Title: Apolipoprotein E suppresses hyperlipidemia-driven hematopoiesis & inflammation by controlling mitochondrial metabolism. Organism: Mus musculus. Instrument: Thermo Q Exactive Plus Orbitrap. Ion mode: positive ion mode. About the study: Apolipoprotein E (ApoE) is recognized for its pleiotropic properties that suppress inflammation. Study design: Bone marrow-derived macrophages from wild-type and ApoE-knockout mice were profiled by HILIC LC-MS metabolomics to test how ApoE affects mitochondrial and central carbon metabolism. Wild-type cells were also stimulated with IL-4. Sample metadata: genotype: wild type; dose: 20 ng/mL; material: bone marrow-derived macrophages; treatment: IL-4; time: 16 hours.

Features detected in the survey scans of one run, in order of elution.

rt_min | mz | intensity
9.00 | 500.992 | 6.1e5
9.00 | 582.994 | 5.6e5
9.00 | 664.997 | 5.0e5
9.00 | 463.015 | 3.5e5
9.00 | 350.754 | 3.3e5
9.00 | 406.043 | 2.8e5
9.02 | 269.018 | 1.3e6
9.02 | 268.975 | 9.4e5
9.02 | 104.998 | 9.3e5
9.02 | 418.988 | 7.8e5
9.02 | 351.030 | 6.1e5
9.02 | 820.970 | 5.6e5
9.02 | 90.977 | 5.2e5
9.02 | 216.022 | 2.0e5
9.02 | 351.077 | 1.9e5
9.05 | 172.980 | 6.2e5
9.05 | 667.989 | 5.6e5
9.05 | 105.003 | 4.7e5
9.05 | 108.250 | 4.1e5
9.05 | 351.244 | 3.4e5
9.05 | 75.555 | 2.4e5
9.05 | 187.016 | 2.4e5
9.05 | 123.003 | 2.3e5
9.05 | 93.778 | 1.4e5
9.08 | 64.035 | 7.3e5
9.08 | 105.032 | 7.2e5
9.08 | 269.022 | 6.5e5
9.10 | 818.974 | 9.9e5
9.10 | 285.056 | 6.7e5
9.10 | 597.059 | 6.1e5
9.10 | 187.009 | 5.9e5
9.10 | 872.994 | 4.5e5
9.10 | 679.071 | 4.1e5
9.10 | 515.059 | 3.7e5
9.10 | 203.053 | 3.4e5
9.10 | 433.338 | 2.7e5
9.10 | 146.084 | 1.8e5
9.13 | 556.510 | 7.9e5
9.13 | 749.989 | 7.7e5
9.13 | 225.034 | 7.3e5
9.13 | 436.012 | 5.3e5
9.13 | 187.012 | 4.8e5
9.13 | 105.047 | 3.7e5
9.13 | 271.067 | 3.7e5
9.13 | 188.193 | 3.2e5
9.13 | 747.000 | 3.2e5
9.13 | 185.809 | 3.1e5
9.13 | 128.750 | 3.0e5
9.13 | 66.444 | 2.4e5
9.13 | 105.495 | 2.3e5
9.13 | 89.111 | 2.0e5
9.13 | 63.778 | 1.8e5
9.16 | 432.965 | 5.8e5
9.16 | 764.022 | 4.8e5
9.16 | 829.002 | 4.0e5
9.19 | 128.068 | 8.5e5
9.19 | 63.997 | 7.9e5
9.19 | 186.899 | 7.9e5
9.19 | 93.666 | 4.5e5
9.19 | 392.027 | 2.7e5
9.19 | 80.001 | 2.7e5
9.19 | 79.999 | 2.2e5
9.21 | 885.022 | 1.0e6
9.21 | 186.967 | 9.5e5
9.21 | 514.967 | 8.6e5
9.21 | 268.949 | 7.8e5
9.21 | 104.980 | 6.6e5
9.21 | 721.517 | 5.6e5
9.21 | 269.049 | 5.5e5
9.21 | 350.927 | 2.7e5
9.24 | 656.965 | 7.5e5
9.24 | 708.989 | 6.2e5
9.24 | 469.328 | 4.9e5
9.24 | 64.021 | 4.6e5
9.24 | 105.054 | 2.3e5
9.27 | 106.996 | 1.4e6
9.27 | 146.013 | 5.5e5
9.27 | 831.993 | 5.4e5
9.27 | 228.983 | 2.6e5
9.27 | 432.665 | 2.4e5
9.27 | 70.889 | 2.4e5
9.27 | 84.668 | 2.2e5
9.27 | 70.888 | 2.1e5
9.29 | 105.002 | 3.9e5
9.32 | 433.035 | 1.0e6
9.32 | 515.039 | 7.6e5
9.35 | 104.996 | 1.5e6
9.35 | 871.994 | 1.0e6
9.35 | 515.047 | 8.9e5
9.35 | 708.489 | 8.5e5
9.35 | 626.487 | 8.4e5
9.35 | 831.493 | 6.8e5
9.35 | 64.021 | 4.8e5
9.35 | 690.993 | 3.8e5
9.38 | 187.007 | 1.2e6
9.38 | 409.162 | 3.6e5
9.40 | 64.014 | 1.3e6
9.40 | 67.248 | 9.2e5
9.40 | 585.985 | 4.4e5
9.43 | 830.992 | 1.4e6
9.43 | 105.039 | 1.0e6
9.43 | 187.090 | 7.8e5
9.43 | 105.033 | 6.8e5
9.43 | 626.986 | 6.2e5
9.43 | 682.020 | 4.4e5
9.43 | 268.962 | 3.8e5
9.43 | 119.058 | 3.3e5
9.43 | 351.246 | 3.2e5
9.43 | 269.030 | 3.0e5
9.43 | 123.003 | 2.1e5
9.46 | 84.556 | 1.4e6
9.46 | 75.444 | 1.2e6
9.46 | 84.555 | 8.1e5
9.46 | 93.668 | 7.9e5
9.46 | 872.494 | 6.4e5
9.46 | 514.975 | 6.0e5
9.46 | 268.970 | 5.4e5
9.46 | 790.991 | 5.4e5
9.46 | 269.052 | 4.2e5
9.46 | 846.025 | 3.7e5
9.46 | 639.515 | 3.3e5
9.46 | 187.017 | 2.2e5
9.46 | 620.971 | 1.9e5
9.46 | 62.486 | 1.6e5
9.46 | 93.779 | 1.5e5
9.48 | 186.901 | 6.7e5
9.48 | 104.953 | 5.6e5
9.48 | 187.027 | 4.0e5
9.48 | 89.112 | 2.4e5
9.51 | 65.013 | 9.9e5
9.51 | 64.010 | 6.4e5
9.51 | 104.980 | 5.6e5
9.51 | 268.948 | 5.5e5
9.51 | 803.520 | 5.4e5
9.51 | 187.064 | 2.3e5
9.51 | 70.889 | 1.9e5
9.54 | 146.013 | 5.4e5
9.59 | 851.004 | 7.9e5
9.59 | 268.835 | 7.4e5
9.59 | 655.971 | 1.8e5
9.62 | 105.039 | 9.8e5
9.62 | 667.989 | 7.0e5
9.62 | 229.141 | 4.5e5
9.62 | 64.019 | 4.2e5
9.62 | 76.479 | 1.4e5
9.65 | 432.980 | 7.9e5
9.65 | 769.001 | 7.4e5
9.65 | 686.999 | 4.3e5
9.65 | 744.513 | 4.1e5
9.65 | 185.809 | 2.6e5
9.65 | 614.983 | 2.5e5
9.65 | 647.011 | 2.3e5
9.65 | 84.667 | 1.9e5
9.67 | 228.984 | 3.3e5
9.67 | 573.992 | 2.3e5
9.70 | 195.017 | 4.7e5
9.70 | 565.008 | 3.1e5
9.70 | 350.752 | 3.0e5
9.73 | 64.013 | 9.1e5
9.73 | 785.513 | 5.5e5
9.76 | 110.027 | 1.5e6
9.76 | 728.010 | 1.1e6
9.76 | 810.008 | 9.6e5
9.76 | 816.529 | 8.5e5
9.76 | 269.048 | 5.9e5
9.76 | 187.024 | 5.4e5
9.76 | 64.022 | 5.3e5
9.76 | 105.004 | 5.1e5
9.76 | 892.015 | 5.1e5
9.76 | 611.523 | 4.3e5
9.76 | 145.953 | 2.3e5
9.78 | 646.008 | 1.4e6
9.78 | 64.013 | 1.1e6
9.78 | 662.509 | 5.3e5
9.78 | 777.992 | 3.6e5
9.78 | 160.034 | 2.9e5
9.78 | 237.990 | 2.5e5
9.78 | 86.096 | 2.1e5
9.81 | 332.039 | 1.4e6
9.81 | 310.057 | 1.4e6
9.81 | 414.041 | 9.7e5
9.81 | 496.045 | 7.2e5
9.81 | 105.032 | 5.8e5
9.81 | 288.075 | 5.4e5
9.81 | 714.535 | 5.3e5
9.81 | 450.977 | 4.7e5
9.81 | 722.500 | 4.2e5
9.81 | 660.051 | 3.4e5
9.81 | 251.033 | 3.0e5
9.84 | 872.043 | 1.5e6
9.84 | 857.530 | 9.7e5
9.84 | 693.525 | 8.6e5
9.84 | 269.166 | 6.9e5
9.84 | 74.060 | 6.8e5
9.84 | 796.538 | 4.8e5
9.84 | 313.999 | 4.4e5
9.84 | 578.047 | 3.9e5
9.84 | 858.030 | 3.9e5
9.84 | 673.534 | 3.9e5
9.84 | 570.521 | 3.6e5
9.84 | 177.074 | 2.6e5
9.84 | 318.064 | 2.6e5
9.84 | 356.020 | 2.3e5
9.84 | 690.992 | 1.9e5
9.86 | 668.058 | 1.3e6
9.86 | 750.060 | 1.0e6
9.86 | 367.978 | 8.2e5
9.86 | 775.527 | 7.8e5
9.86 | 734.527 | 7.6e5
9.86 | 175.045 | 7.1e5
9.86 | 652.524 | 6.5e5
9.86 | 146.013 | 5.9e5
9.86 | 368.973 | 5.3e5
9.86 | 755.536 | 4.9e5
9.86 | 149.993 | 4.4e5
9.86 | 272.006 | 4.3e5
9.86 | 172.031 | 4.3e5
9.86 | 544.984 | 3.8e5
9.86 | 810.505 | 3.2e5
9.86 | 207.159 | 1.9e5
9.86 | 155.056 | 1.9e5
9.89 | 694.986 | 1.4e6
9.89 | 832.062 | 6.3e5
9.89 | 430.104 | 5.1e5
9.89 | 195.085 | 4.3e5
9.89 | 348.100 | 4.0e5
9.89 | 632.533 | 3.7e5
9.89 | 217.067 | 3.5e5
9.89 | 268.966 | 3.3e5
9.89 | 728.503 | 3.2e5
9.89 | 612.024 | 3.0e5
9.89 | 105.105 | 2.6e5
9.89 | 300.947 | 2.4e5
9.92 | 192.014 | 7.3e5
9.92 | 694.027 | 4.5e5
9.92 | 749.531 | 3.4e5
9.92 | 122.964 | 3.4e5
9.92 | 149.251 | 2.6e5
9.92 | 84.668 | 1.6e5
9.95 | 432.973 | 1.3e6
9.95 | 120.066 | 9.1e5
9.95 | 67.248 | 8.9e5
9.95 | 269.022 | 8.8e5
9.95 | 820.051 | 7.8e5
9.95 | 518.015 | 5.5e5
9.95 | 432.965 | 5.4e5
9.95 | 104.953 | 5.2e5
9.95 | 708.530 | 4.5e5
9.95 | 350.757 | 3.1e5
9.95 | 756.975 | 2.6e5
9.95 | 70.889 | 1.5e5
9.97 | 656.047 | 1.4e6
9.97 | 738.049 | 9.9e5
9.97 | 858.991 | 8.4e5
9.97 | 667.531 | 4.2e5
9.97 | 613.987 | 3.4e5
9.97 | 171.149 | 2.2e5
9.97 | 434.985 | 2.0e5
10.00 | 187.045 | 1.1e6
10.00 | 268.970 | 6.2e5
10.00 | 449.982 | 6.2e5
10.00 | 203.973 | 4.8e5
10.00 | 695.989 | 3.1e5
10.00 | 146.081 | 2.8e5
10.03 | 64.013 | 1.2e6
10.03 | 776.989 | 1.1e6
10.03 | 204.967 | 6.7e5
10.03 | 329.039 | 3.3e5
10.05 | 64.035 | 6.7e5
10.05 | 626.987 | 5.5e5
10.05 | 162.025 | 4.4e5
10.05 | 104.979 | 3.9e5
10.05 | 64.022 | 3.7e5
10.08 | 186.901 | 7.5e5
10.08 | 81.988 | 5.4e5
10.08 | 147.016 | 4.8e5
10.08 | 64.005 | 1.5e5
10.11 | 188.192 | 2.5e5
10.11 | 64.069 | 1.6e5
10.14 | 140.043 | 4.3e5
10.14 | 544.984 | 3.8e5
10.14 | 118.061 | 3.3e5
10.14 | 851.506 | 3.0e5
10.14 | 556.994 | 2.5e5
10.14 | 173.128 | 2.0e5
10.14 | 244.028 | 1.9e5
10.16 | 67.248 | 9.2e5
10.16 | 585.484 | 8.6e5
10.16 | 596.960 | 5.9e5
10.16 | 87.749 | 5.4e5
10.16 | 326.031 | 3.0e5
10.16 | 409.963 | 2.8e5
10.16 | 129.066 | 2.0e5
10.19 | 186.967 | 6.0e5
10.19 | 268.949 | 5.5e5
10.19 | 146.025 | 4.5e5
10.19 | 844.520 | 4.1e5
10.19 | 679.071 | 3.7e5
10.19 | 518.083 | 3.0e5
10.19 | 105.054 | 2.3e5
10.19 | 146.085 | 2.1e5
10.22 | 433.029 | 9.8e5
10.22 | 105.047 | 6.0e5
10.22 | 433.044 | 4.3e5
10.22 | 664.997 | 2.4e5
10.22 | 79.029 | 2.2e5
10.24 | 351.019 | 1.2e6
10.27 | 809.520 | 6.6e5
10.27 | 768.518 | 4.5e5
10.27 | 645.516 | 4.5e5
10.27 | 656.965 | 3.6e5
10.27 | 409.162 | 3.5e5
10.27 | 175.045 | 3.5e5
10.27 | 568.491 | 3.4e5
10.27 | 392.028 | 2.2e5
10.30 | 694.023 | 1.5e6
10.30 | 872.043 | 9.8e5
10.30 | 734.527 | 8.8e5
10.30 | 350.972 | 6.8e5
10.30 | 693.524 | 6.5e5
10.30 | 775.527 | 6.5e5
10.30 | 652.524 | 6.2e5
10.30 | 727.518 | 4.6e5
10.30 | 686.516 | 4.5e5
10.30 | 816.528 | 4.4e5
10.30 | 245.958 | 2.4e5
10.30 | 327.961 | 2.2e5
10.33 | 858.029 | 9.7e5
10.33 | 268.830 | 6.2e5
10.33 | 857.530 | 5.6e5
10.33 | 604.515 | 4.4e5
10.33 | 582.994 | 3.9e5
10.33 | 207.159 | 3.5e5
10.33 | 406.131 | 3.4e5
10.33 | 76.039 | 2.8e5
10.33 | 866.978 | 2.5e5
10.33 | 72.081 | 1.7e5
10.35 | 64.014 | 1.2e6
10.35 | 64.021 | 3.7e5
10.35 | 191.030 | 2.3e5
10.35 | 188.192 | 2.0e5
10.35 | 640.497 | 1.9e5
10.38 | 230.038 | 5.2e5
10.38 | 91.058 | 3.4e5
10.38 | 351.248 | 3.3e5
10.38 | 391.121 | 3.1e5
10.41 | 104.071 | 9.2e5
10.41 | 148.034 | 8.8e5
10.41 | 148.023 | 4.9e5
10.41 | 268.971 | 4.5e5
10.41 | 394.043 | 4.0e5
10.41 | 476.046 | 3.9e5
10.41 | 751.512 | 2.6e5
10.41 | 136.062 | 2.4e5
10.41 | 558.050 | 2.1e5
10.43 | 558.031 | 7.3e5
10.43 | 599.033 | 7.3e5
10.43 | 312.040 | 5.3e5
10.43 | 769.104 | 4.2e5
10.43 | 171.076 | 3.3e5
10.46 | 640.033 | 1.4e6
10.46 | 804.037 | 1.4e6
10.46 | 378.068 | 1.2e6
10.46 | 763.035 | 1.1e6
10.46 | 530.146 | 8.5e5
10.46 | 441.094 | 7.4e5
10.46 | 724.060 | 6.5e5
10.46 | 886.040 | 6.3e5
10.46 | 587.006 | 5.4e5
10.46 | 628.007 | 5.4e5
10.46 | 612.148 | 5.3e5
10.46 | 807.562 | 5.1e5
10.46 | 669.008 | 4.9e5
10.46 | 792.012 | 4.5e5
10.46 | 268.966 | 3.5e5
10.46 | 694.149 | 3.5e5
10.46 | 207.014 | 3.3e5
10.46 | 573.969 | 3.2e5
10.46 | 86.096 | 2.1e5
10.49 | 681.035 | 1.4e6
10.49 | 602.557 | 1.4e6
10.49 | 643.559 | 1.1e6
10.49 | 207.207 | 1.0e6
10.49 | 684.558 | 9.8e5
10.49 | 221.019 | 7.1e5
10.49 | 449.644 | 6.7e5
10.49 | 359.091 | 6.5e5
10.49 | 105.033 | 6.5e5
10.49 | 232.067 | 6.3e5
10.49 | 766.561 | 6.2e5
10.49 | 269.166 | 6.1e5
10.49 | 302.074 | 6.0e5
10.49 | 553.169 | 5.8e5
10.49 | 351.030 | 5.6e5
10.49 | 605.100 | 5.4e5
10.49 | 687.102 | 5.2e5
10.49 | 604.579 | 5.2e5
10.49 | 433.044 | 5.0e5
10.49 | 751.009 | 4.9e5
10.49 | 523.097 | 4.6e5
